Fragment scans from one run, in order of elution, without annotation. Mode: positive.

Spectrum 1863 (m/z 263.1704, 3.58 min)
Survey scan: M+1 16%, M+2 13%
51.904 ; intensité 31
54.978 ; intensité 39
101.009 ; intensité 125
114.996 ; intensité 32
119.019 ; intensité 999
137.030 ; intensité 723
143.029 ; intensité 35
160.045 ; intensité 43
160.887 ; intensité 33
160.988 ; intensité 44
161.040 ; intensité 426
161.066 ; intensité 1000
178.058 ; intensité 47
179.051 ; intensité 309
179.076 ; intensité 753
184.113 ; intensité 34
203.113 ; intensité 42

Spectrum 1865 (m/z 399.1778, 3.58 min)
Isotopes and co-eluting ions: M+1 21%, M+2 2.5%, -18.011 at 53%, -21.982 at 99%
74.578 ; intensité 175
89.163 ; intensité 176
94.281 ; intensité 162
145.640 ; intensité 188
162.263 ; intensité 208
180.269 ; intensité 191
399.176 ; intensité 1000

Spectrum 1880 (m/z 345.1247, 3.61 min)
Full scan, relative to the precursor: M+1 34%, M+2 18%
89.101 ; intensité 151
244.026 ; intensité 157
261.030 ; intensité 1000
284.295 ; intensité 210
285.297 ; intensité 458
342.325 ; intensité 153

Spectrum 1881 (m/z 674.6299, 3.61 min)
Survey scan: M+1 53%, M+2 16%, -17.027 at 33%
57.083 ; intensité 723
255.976 ; intensité 865
352.421 ; intensité 1000
438.241 ; intensité 867

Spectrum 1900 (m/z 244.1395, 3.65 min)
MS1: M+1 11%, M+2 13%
97.999 ; intensité 46
101.009 ; intensité 91
119.019 ; intensité 1000
137.030 ; intensité 497
142.035 ; intensité 475
160.045 ; intensité 286
161.041 ; intensité 133
161.066 ; intensité 696
179.076 ; intensité 641
202.091 ; intensité 47

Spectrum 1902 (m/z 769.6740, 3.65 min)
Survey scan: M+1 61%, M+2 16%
81.882 ; intensité 729
87.048 ; intensité 566
143.048 ; intensité 697
213.008 ; intensité 1000
734.264 ; intensité 759

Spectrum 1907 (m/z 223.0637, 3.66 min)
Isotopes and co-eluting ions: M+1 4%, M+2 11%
94.909 ; intensité 174
145.842 ; intensité 194
223.063 ; intensité 1000

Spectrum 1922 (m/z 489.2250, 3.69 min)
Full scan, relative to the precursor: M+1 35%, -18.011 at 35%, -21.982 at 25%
86.923 ; intensité 721
112.954 ; intensité 790
192.940 ; intensité 713
403.821 ; intensité 836
489.222 ; intensité 1000

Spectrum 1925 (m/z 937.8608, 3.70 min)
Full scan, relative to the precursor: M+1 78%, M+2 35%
67.126 ; intensité 805
70.623 ; intensité 847
100.327 ; intensité 771
105.114 ; intensité 856
627.050 ; intensité 1000

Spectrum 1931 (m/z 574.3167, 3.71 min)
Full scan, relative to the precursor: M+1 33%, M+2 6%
50.788 ; intensité 674
59.375 ; intensité 747
96.602 ; intensité 861
102.808 ; intensité 979
108.549 ; intensité 880
115.167 ; intensité 911
143.848 ; intensité 894
171.450 ; intensité 1000
192.763 ; intensité 951

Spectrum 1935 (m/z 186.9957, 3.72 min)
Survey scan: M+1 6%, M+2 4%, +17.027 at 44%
104.993 ; intensité 1000
141.964 ; intensité 148
145.098 ; intensité 207
163.977 ; intensité 196

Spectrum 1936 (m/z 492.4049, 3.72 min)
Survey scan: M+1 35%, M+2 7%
73.004 ; intensité 733
83.934 ; intensité 671
96.947 ; intensité 694
102.128 ; intensité 940
167.114 ; intensité 754
297.854 ; intensité 841
318.964 ; intensité 1000
326.708 ; intensité 818
351.975 ; intensité 776
360.831 ; intensité 739

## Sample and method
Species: Homo sapiens
MS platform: Thermo Scientific Q Exactive Orbitrap
Treatment: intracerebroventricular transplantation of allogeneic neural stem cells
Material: cerebrospinal fluid
Clinical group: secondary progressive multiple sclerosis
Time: 1 month after transplantation
Method: lipidomics positive mode
Sample: time group: FU1
Project: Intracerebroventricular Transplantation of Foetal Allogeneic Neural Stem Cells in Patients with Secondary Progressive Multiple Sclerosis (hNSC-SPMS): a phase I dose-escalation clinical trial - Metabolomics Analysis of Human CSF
